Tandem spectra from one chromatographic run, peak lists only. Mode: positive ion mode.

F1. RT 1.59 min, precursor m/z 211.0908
BEGIN PEAKS
84.9547 0.082
130.0954 0.057
154.0798 0.068
156.0283 0.068
168.0667 1.000
172.0826 0.094
179.0670 0.082
183.0705 0.074
192.0723 0.054
193.0718 0.094
196.0677 0.335
197.0648 0.168
198.0725 0.119
END PEAKS

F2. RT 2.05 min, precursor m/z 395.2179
BEGIN PEAKS
110.0714 0.681
147.0706 0.107
155.0934 0.390
166.0566 0.112
192.0803 0.107
199.1071 0.127
208.1176 0.130
217.1173 0.226
221.1050 0.252
245.1270 0.138
249.0990 0.208
266.1269 1.000
270.1224 0.112
363.1778 0.153
END PEAKS

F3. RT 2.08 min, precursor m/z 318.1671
BEGIN PEAKS
70.0602 0.296
84.0754 0.184
120.0800 0.225
125.0706 0.186
147.1074 0.170
153.1000 0.441
181.0999 0.237
217.1342 0.257
227.1189 0.642
244.1663 0.411
245.1626 0.200
255.1100 0.285
300.1680 1.000
301.1647 0.263
END PEAKS

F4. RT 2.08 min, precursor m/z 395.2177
BEGIN PEAKS
70.0627 0.254
110.0692 1.000
155.0905 0.942
217.1155 0.801
245.1178 0.340
248.1162 0.213
249.0992 0.700
266.1241 0.942
267.1255 0.377
300.1414 0.282
302.1610 0.216
314.1828 0.219
322.1736 0.210
345.1674 0.199
END PEAKS

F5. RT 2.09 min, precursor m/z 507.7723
BEGIN PEAKS
70.0616 0.180
110.0689 0.184
213.1205 0.321
217.1184 1.000
218.1177 0.172
237.1136 0.224
266.1270 0.275
314.1699 0.614
315.1760 0.323
327.1633 0.195
328.6838 0.187
346.1494 0.216
363.1765 0.184
474.2205 0.237
END PEAKS

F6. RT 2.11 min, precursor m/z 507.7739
BEGIN PEAKS
70.0625 0.151
110.0720 0.204
155.0899 0.231
208.1087 0.170
213.1213 0.152
217.1177 1.000
235.1185 0.154
249.0984 0.149
266.1262 0.388
314.1725 0.965
345.1681 0.267
346.1549 0.228
363.1787 0.441
474.2115 0.358
END PEAKS

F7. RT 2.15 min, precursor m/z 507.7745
BEGIN PEAKS
110.0701 0.136
155.0921 0.165
191.0807 0.242
213.1235 0.160
217.1180 1.000
237.1182 0.147
266.1227 0.458
314.1717 0.658
345.1679 0.220
346.1499 0.236
363.1773 0.465
446.2121 0.133
473.2237 0.142
474.2133 0.326
END PEAKS

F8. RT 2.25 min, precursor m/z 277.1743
BEGIN PEAKS
70.0640 0.207
84.0443 0.229
86.0939 0.179
98.0577 0.134
130.0501 0.180
147.0807 0.184
165.1382 0.212
167.1545 0.135
169.1351 0.444
183.1497 1.000
184.1486 0.135
211.1421 0.502
244.1306 0.207
264.2072 0.149
END PEAKS

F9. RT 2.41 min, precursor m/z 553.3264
BEGIN PEAKS
183.1488 0.097
211.1452 0.330
212.1032 0.398
229.1553 1.000
230.1485 0.156
239.1350 0.097
244.1279 0.193
245.1149 0.113
308.1556 0.087
309.1483 0.139
325.1864 0.134
326.1987 0.156
343.1943 0.119
440.2437 0.158
END PEAKS

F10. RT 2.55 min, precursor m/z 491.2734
BEGIN PEAKS
136.0781 0.261
183.1178 0.145
217.1317 0.368
229.1539 1.000
230.1567 0.175
235.1426 0.269
244.1357 0.137
245.1268 0.546
261.1334 0.223
263.1385 0.204
264.1425 0.140
315.2910 0.167
344.1794 0.245
388.1866 0.121
END PEAKS

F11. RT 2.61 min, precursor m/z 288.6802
BEGIN PEAKS
86.0973 0.121
93.0402 0.060
95.0548 0.105
110.0724 1.000
111.0740 0.068
116.0678 0.137
158.0490 0.081
178.1338 0.511
179.1299 0.074
202.1115 0.062
203.1096 0.062
206.1258 0.157
223.1550 0.684
251.1473 0.213
END PEAKS

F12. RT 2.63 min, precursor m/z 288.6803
BEGIN PEAKS
70.0630 0.089
110.0703 1.000
111.0725 0.136
116.0704 0.132
136.0879 0.052
167.1595 0.045
178.1338 0.327
179.1312 0.100
181.1059 0.047
223.1559 0.750
224.1602 0.108
233.1313 0.047
234.1219 0.082
251.1548 0.102
END PEAKS

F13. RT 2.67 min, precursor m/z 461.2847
BEGIN PEAKS
70.0618 0.085
72.0787 0.036
86.0922 0.066
98.0616 0.079
126.0558 0.040
167.1057 0.036
169.1366 0.177
197.1290 0.106
263.1385 1.000
264.1401 0.101
315.1787 0.047
360.1917 0.573
361.1972 0.108
364.2138 0.064
END PEAKS

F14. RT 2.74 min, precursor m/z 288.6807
BEGIN PEAKS
70.0640 0.136
83.0559 0.072
110.0707 1.000
111.0724 0.055
116.0694 0.140
136.0879 0.034
178.1335 0.433
179.1358 0.060
206.1257 0.130
211.1445 0.034
223.1552 0.439
224.1583 0.110
251.1521 0.142
END PEAKS

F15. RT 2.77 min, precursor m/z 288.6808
BEGIN PEAKS
70.0650 0.084
83.0595 0.069
93.0402 0.089
95.0599 0.149
110.0702 1.000
116.0714 0.203
121.0400 0.034
178.1343 0.488
179.1363 0.077
206.1362 0.044
223.1562 0.710
224.1554 0.124
234.1269 0.084
251.1485 0.155
END PEAKS

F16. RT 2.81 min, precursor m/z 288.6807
BEGIN PEAKS
70.0618 0.128
86.0954 0.070
93.0441 0.044
95.0577 0.098
110.0706 1.000
111.0749 0.072
116.0718 0.172
178.1328 0.908
206.1293 0.092
221.1531 0.056
223.1546 0.614
224.1601 0.073
234.1227 0.051
251.1499 0.346
END PEAKS

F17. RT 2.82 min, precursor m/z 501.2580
BEGIN PEAKS
70.0644 0.229
136.0731 0.272
155.0818 0.464
183.0882 0.219
183.1520 0.282
213.0878 0.434
217.1316 0.391
229.1012 0.286
230.1121 1.000
233.1275 0.544
245.1298 0.301
252.1368 0.350
261.1237 0.319
337.2289 0.515
END PEAKS

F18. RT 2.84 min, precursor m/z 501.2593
BEGIN PEAKS
70.0632 0.097
127.0876 0.087
136.0751 0.147
155.0804 0.270
183.1489 0.144
213.0857 0.237
217.1300 0.101
230.1148 1.000
231.1174 0.088
245.1286 0.169
252.1361 0.091
261.1212 0.182
337.2227 0.254
365.2151 0.114
END PEAKS

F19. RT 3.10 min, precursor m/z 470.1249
BEGIN PEAKS
130.0732 0.090
155.0738 0.107
160.0664 0.066
183.1495 0.071
226.0900 0.071
229.1332 0.071
233.1017 0.082
234.1344 0.093
244.1736 0.071
246.0610 1.000
247.0482 0.637
248.0563 0.145
354.2511 0.082
466.2036 0.087
END PEAKS

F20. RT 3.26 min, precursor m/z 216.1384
BEGIN PEAKS
92.0588 0.040
121.0467 0.047
130.0659 0.062
145.0494 0.083
158.0566 0.079
159.0691 1.000
160.0653 0.047
170.1974 0.049
172.0752 0.083
173.0773 0.100
184.0736 0.047
185.0869 0.059
186.1202 0.057
216.1352 0.702
END PEAKS

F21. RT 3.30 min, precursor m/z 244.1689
BEGIN PEAKS
113.1026 0.042
117.0478 0.050
130.0640 0.036
159.0696 0.381
160.0690 0.079
168.0751 0.046
172.0785 0.151
173.0782 0.046
184.0712 0.131
185.0766 0.055
198.0895 0.040
224.1102 0.042
242.1518 0.036
244.1703 1.000
END PEAKS

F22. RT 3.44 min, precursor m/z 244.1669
BEGIN PEAKS
145.0422 0.066
154.0679 0.059
158.0652 0.097
159.0662 0.725
160.0734 0.100
162.0569 0.086
172.0764 0.181
173.0866 0.141
175.0590 0.081
184.0749 0.308
212.1098 0.073
216.1017 0.073
242.1600 0.104
244.1696 1.000
END PEAKS

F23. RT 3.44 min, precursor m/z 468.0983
BEGIN PEAKS
148.0825 0.102
172.0240 0.102
185.0875 0.077
198.1173 0.082
213.1694 0.124
225.0664 0.173
244.1616 0.102
247.0476 1.000
248.0392 0.085
253.0408 0.121
273.0543 0.225
303.1872 0.082
334.9201 0.129
412.2842 0.121
END PEAKS

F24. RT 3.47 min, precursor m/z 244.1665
BEGIN PEAKS
132.0437 0.374
159.0660 1.000
160.0700 0.369
162.0324 0.176
168.0839 0.214
170.0647 0.166
172.0676 0.764
173.0788 0.246
174.0879 0.192
175.0550 0.171
184.0734 0.283
185.0812 0.310
198.1013 0.219
213.0296 0.182
END PEAKS

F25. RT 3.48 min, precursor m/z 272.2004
BEGIN PEAKS
102.0913 0.061
130.0616 0.072
131.0786 0.066
159.0683 0.383
160.0659 0.113
168.0878 0.070
172.0764 0.227
175.0719 0.059
184.0740 0.322
185.0811 0.109
186.0882 0.109
198.0991 0.059
270.1856 0.447
272.2001 1.000
END PEAKS

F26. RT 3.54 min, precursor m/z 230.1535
BEGIN PEAKS
143.8779 0.134
150.1297 0.063
159.0670 0.542
160.0661 0.084
161.0848 0.050
168.0832 0.163
169.0774 0.053
172.0797 0.103
175.0695 0.095
176.0604 0.063
184.0696 0.279
186.0903 0.108
214.1200 0.074
230.1534 1.000
END PEAKS

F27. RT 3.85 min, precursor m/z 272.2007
BEGIN PEAKS
155.0738 0.035
159.0674 0.506
160.0685 0.131
161.0741 0.040
168.0775 0.035
172.0770 0.101
173.0767 0.056
175.0592 0.054
184.0757 0.497
185.0774 0.171
198.0963 0.071
213.2619 0.037
270.1842 0.712
272.2007 1.000
END PEAKS

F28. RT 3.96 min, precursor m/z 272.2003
BEGIN PEAKS
147.0674 0.025
159.0670 0.285
160.0730 0.041
172.0750 0.176
173.0773 0.041
175.0596 0.032
184.0741 0.244
185.0835 0.061
186.0893 0.051
188.0663 0.025
198.0885 0.055
212.0994 0.029
270.1847 0.384
272.2010 1.000
END PEAKS

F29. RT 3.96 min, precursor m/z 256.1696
BEGIN PEAKS
145.0491 0.131
159.0707 0.925
168.0783 0.261
172.0723 1.000
174.0522 0.131
175.0629 0.513
176.0678 0.136
184.0745 0.588
185.0778 0.156
186.0516 0.251
187.0515 0.141
189.0707 0.126
196.0760 0.126
199.0234 0.121
END PEAKS

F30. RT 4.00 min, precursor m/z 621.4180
BEGIN PEAKS
200.0594 0.116
249.8991 0.060
409.1622 0.137
443.0469 0.089
493.9232 0.092
523.2738 0.071
558.1750 0.062
621.4190 1.000
END PEAKS

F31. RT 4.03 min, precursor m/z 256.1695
BEGIN PEAKS
105.0362 0.105
130.0662 0.105
147.0758 0.149
159.0675 1.000
172.0760 0.334
174.0614 0.125
175.0614 0.480
184.0726 0.929
185.0787 0.125
186.0542 0.662
188.0697 0.311
189.0715 0.152
200.0778 0.098
256.1664 0.223
END PEAKS

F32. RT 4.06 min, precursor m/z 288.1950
BEGIN PEAKS
147.0670 0.147
159.0661 0.133
162.0491 0.094
168.0835 0.087
172.0736 0.231
175.0614 0.434
180.0829 0.084
184.0728 0.381
185.0805 0.145
189.0777 0.171
198.0963 0.193
255.1764 0.099
286.1792 0.359
288.1920 1.000
END PEAKS

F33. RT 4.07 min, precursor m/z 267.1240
BEGIN PEAKS
109.0587 0.163
155.0738 0.169
156.0755 0.129
159.0678 0.657
168.0907 0.174
172.0791 0.416
173.0868 0.185
177.0591 0.174
184.0757 1.000
185.0793 0.343
186.1221 0.135
198.0919 0.270
211.1078 0.112
225.1135 0.129
END PEAKS

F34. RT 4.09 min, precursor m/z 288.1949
BEGIN PEAKS
157.0724 0.069
159.0665 0.218
174.0674 0.094
175.0598 0.114
176.0644 0.150
183.0630 0.126
184.0748 0.188
186.0557 0.191
188.0687 0.216
198.0869 0.148
200.0726 0.090
202.0807 0.101
286.1793 0.413
288.1957 1.000
END PEAKS

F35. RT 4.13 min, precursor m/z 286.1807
BEGIN PEAKS
143.0985 0.103
159.0695 0.367
162.0565 0.226
172.0738 0.236
175.0629 0.402
184.0754 0.524
185.0730 0.182
186.0803 0.185
198.0891 0.207
210.0811 0.122
226.1189 0.152
256.1094 0.106
284.2007 0.253
286.1772 1.000
END PEAKS

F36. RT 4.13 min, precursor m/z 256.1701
BEGIN PEAKS
143.0680 0.139
147.0641 0.287
158.0567 0.201
159.0629 0.771
172.0746 0.774
173.0805 0.291
175.0612 1.000
176.0682 0.377
184.0759 0.963
185.0781 0.492
186.0573 0.836
188.0679 0.271
198.0904 0.410
256.1700 0.779
END PEAKS

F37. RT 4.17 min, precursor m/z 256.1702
BEGIN PEAKS
147.0678 0.147
159.0679 1.000
160.0765 0.131
172.0775 0.409
175.0612 0.447
184.0760 0.391
185.0883 0.121
186.0574 0.348
189.0826 0.081
190.0810 0.056
199.0875 0.098
200.0690 0.129
202.0846 0.063
256.1698 0.258
END PEAKS

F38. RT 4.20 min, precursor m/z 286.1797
BEGIN PEAKS
145.0498 0.118
146.0572 0.130
158.0571 0.315
159.0663 0.251
172.0750 0.416
175.0607 0.269
183.0700 0.145
184.0745 0.249
185.0756 0.108
198.0892 0.468
199.0865 0.183
212.1075 0.139
284.2000 0.279
286.1795 1.000
END PEAKS

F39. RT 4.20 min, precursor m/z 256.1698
BEGIN PEAKS
130.0663 0.075
159.0681 1.000
168.0769 0.110
172.0777 0.282
173.0860 0.106
175.0604 0.175
183.1500 0.053
184.0749 0.536
185.0872 0.276
186.0585 0.424
188.0636 0.059
198.0879 0.056
200.0771 0.053
256.1697 0.841
END PEAKS

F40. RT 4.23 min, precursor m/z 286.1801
BEGIN PEAKS
146.0636 0.168
158.0579 0.235
159.0694 0.719
172.0752 0.446
175.0611 0.359
183.0683 0.165
184.0741 0.662
185.0814 0.170
186.0625 0.155
188.0731 0.148
198.0922 0.647
199.0971 0.148
284.2014 0.383
286.1827 1.000
END PEAKS

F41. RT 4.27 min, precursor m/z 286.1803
BEGIN PEAKS
146.0583 0.121
159.0692 0.493
160.0697 0.094
162.0555 0.106
172.0775 0.150
175.0615 0.225
183.0683 0.190
184.0759 0.306
185.0778 0.118
186.0647 0.138
198.0902 0.663
212.1065 0.106
284.2017 0.178
286.1808 1.000
END PEAKS

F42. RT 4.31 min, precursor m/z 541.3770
BEGIN PEAKS
158.0649 0.034
160.0667 0.032
185.0872 0.041
234.1348 0.039
269.1586 0.064
269.9725 0.031
270.1880 1.000
271.1907 0.211
272.2012 0.759
273.2018 0.206
274.2031 0.030
END PEAKS

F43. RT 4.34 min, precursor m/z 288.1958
BEGIN PEAKS
158.0599 0.107
159.0662 0.332
162.0548 0.116
172.0766 0.201
173.0832 0.057
175.0610 0.236
183.0678 0.109
184.0729 0.146
186.0656 0.100
188.0750 0.072
198.0946 0.133
199.0945 0.066
286.1803 0.354
288.1965 1.000
END PEAKS

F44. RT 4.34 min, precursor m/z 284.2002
BEGIN PEAKS
147.0671 0.159
158.0575 0.222
159.0663 0.778
160.0714 0.146
162.0542 0.143
172.0742 0.293
175.0616 0.250
183.0659 0.267
184.0744 0.715
185.0793 0.261
188.0648 0.150
198.0903 1.000
199.0983 0.241
284.2025 0.896
END PEAKS

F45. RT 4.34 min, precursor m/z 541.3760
BEGIN PEAKS
185.0801 0.044
268.1695 0.040
270.1862 1.000
271.1887 0.135
272.2007 0.791
273.2030 0.147
274.2136 0.032
END PEAKS

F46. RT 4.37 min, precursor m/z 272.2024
BEGIN PEAKS
158.0597 0.012
159.0686 0.381
160.0722 0.038
168.0800 0.023
172.0758 0.186
173.0813 0.033
184.0761 0.231
185.0822 0.116
186.0899 0.044
198.0919 0.021
270.1861 0.374
272.2027 1.000
END PEAKS

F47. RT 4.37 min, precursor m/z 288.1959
BEGIN PEAKS
146.0599 0.091
158.0567 0.090
159.0654 0.334
160.0747 0.106
162.0567 0.117
172.0746 0.120
175.0642 0.143
176.0703 0.079
183.0678 0.080
184.0731 0.215
198.0936 0.167
200.0997 0.062
286.1813 0.502
288.1974 1.000
END PEAKS

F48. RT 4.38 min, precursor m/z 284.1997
BEGIN PEAKS
159.0658 0.658
160.0771 0.524
172.0743 0.414
174.0544 0.141
175.0611 0.383
183.0708 0.206
184.0730 0.823
185.0818 0.383
186.0582 0.504
198.0919 1.000
200.0650 0.154
212.1062 0.275
240.1372 0.234
284.1991 0.835
END PEAKS

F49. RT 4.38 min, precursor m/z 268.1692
BEGIN PEAKS
159.0678 0.480
168.0799 0.116
172.0750 0.278
173.0815 0.041
184.0753 1.000
185.0830 0.396
186.0896 0.092
198.0910 0.083
END PEAKS

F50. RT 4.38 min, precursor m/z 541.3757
BEGIN PEAKS
270.1870 0.841
271.1859 0.175
272.2018 1.000
273.2098 0.075
286.1875 0.037
END PEAKS

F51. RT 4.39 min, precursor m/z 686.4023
BEGIN PEAKS
270.1851 1.000
271.1878 0.172
272.2018 0.815
273.2027 0.103
437.1906 0.045
END PEAKS

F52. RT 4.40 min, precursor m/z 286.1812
BEGIN PEAKS
158.0601 0.206
159.0672 0.909
162.0560 0.247
172.0744 0.341
175.0652 0.293
183.0652 0.215
184.0765 0.449
185.0810 0.132
186.0801 0.156
188.0721 0.150
198.0907 0.704
199.0988 0.118
284.2011 0.166
286.1823 1.000
END PEAKS

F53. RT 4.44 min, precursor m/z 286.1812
BEGIN PEAKS
158.0592 0.243
159.0678 1.000
162.0543 0.152
172.0758 0.406
175.0616 0.151
183.0659 0.163
184.0750 0.474
185.0820 0.164
186.0624 0.127
188.0681 0.137
198.0910 0.581
199.0971 0.129
284.2013 0.177
286.1811 0.943
END PEAKS

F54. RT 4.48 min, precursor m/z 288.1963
BEGIN PEAKS
159.0671 0.331
160.0693 0.047
162.0507 0.062
172.0729 0.122
174.0544 0.056
175.0596 0.161
176.0644 0.049
183.0644 0.072
184.0754 0.105
188.0697 0.079
198.0934 0.082
199.0943 0.070
286.1809 0.238
288.1957 1.000
END PEAKS

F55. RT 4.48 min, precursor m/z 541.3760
BEGIN PEAKS
270.1850 1.000
271.1894 0.146
272.1987 0.416
273.2075 0.054
END PEAKS

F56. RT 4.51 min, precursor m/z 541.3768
BEGIN PEAKS
270.1846 0.573
271.1869 0.085
272.2003 1.000
273.2034 0.107
END PEAKS

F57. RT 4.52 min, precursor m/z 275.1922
BEGIN PEAKS
159.0675 0.411
160.0703 0.192
172.0764 0.170
173.0792 0.152
174.0850 0.033
272.2023 0.606
273.2056 1.000
END PEAKS

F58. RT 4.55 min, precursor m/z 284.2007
BEGIN PEAKS
147.0630 0.078
159.0666 0.465
172.0729 0.326
173.0788 0.139
174.0529 0.107
175.0620 0.501
184.0715 0.250
185.0780 0.100
186.0556 0.647
187.0544 0.199
188.0706 0.107
189.0803 0.075
198.0891 0.080
284.1984 1.000
END PEAKS

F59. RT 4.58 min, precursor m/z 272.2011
BEGIN PEAKS
131.0713 0.019
159.0674 0.252
160.0706 0.053
168.0814 0.031
172.0773 0.144
174.0768 0.014
175.0649 0.034
184.0752 0.130
185.0812 0.103
186.0782 0.031
198.0848 0.015
200.1048 0.018
270.1870 0.194
272.2015 1.000
END PEAKS

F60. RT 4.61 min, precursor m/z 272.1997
BEGIN PEAKS
130.0617 0.020
159.0673 0.216
160.0744 0.094
168.0832 0.021
172.0767 0.141
173.0813 0.038
175.0597 0.092
184.0742 0.158
185.0834 0.116
186.0615 0.030
200.0936 0.019
214.0956 0.024
270.1833 0.213
272.1999 1.000
END PEAKS

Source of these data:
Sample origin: Pseudomonas aeruginosa
Instrument: microTOF LC
Preparation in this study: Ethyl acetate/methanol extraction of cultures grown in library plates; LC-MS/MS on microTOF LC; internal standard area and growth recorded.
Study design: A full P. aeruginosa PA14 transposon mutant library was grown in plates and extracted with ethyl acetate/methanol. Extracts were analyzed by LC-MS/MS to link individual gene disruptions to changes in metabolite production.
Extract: ethyl acetate/methanol
Strain: PA14
Genotype: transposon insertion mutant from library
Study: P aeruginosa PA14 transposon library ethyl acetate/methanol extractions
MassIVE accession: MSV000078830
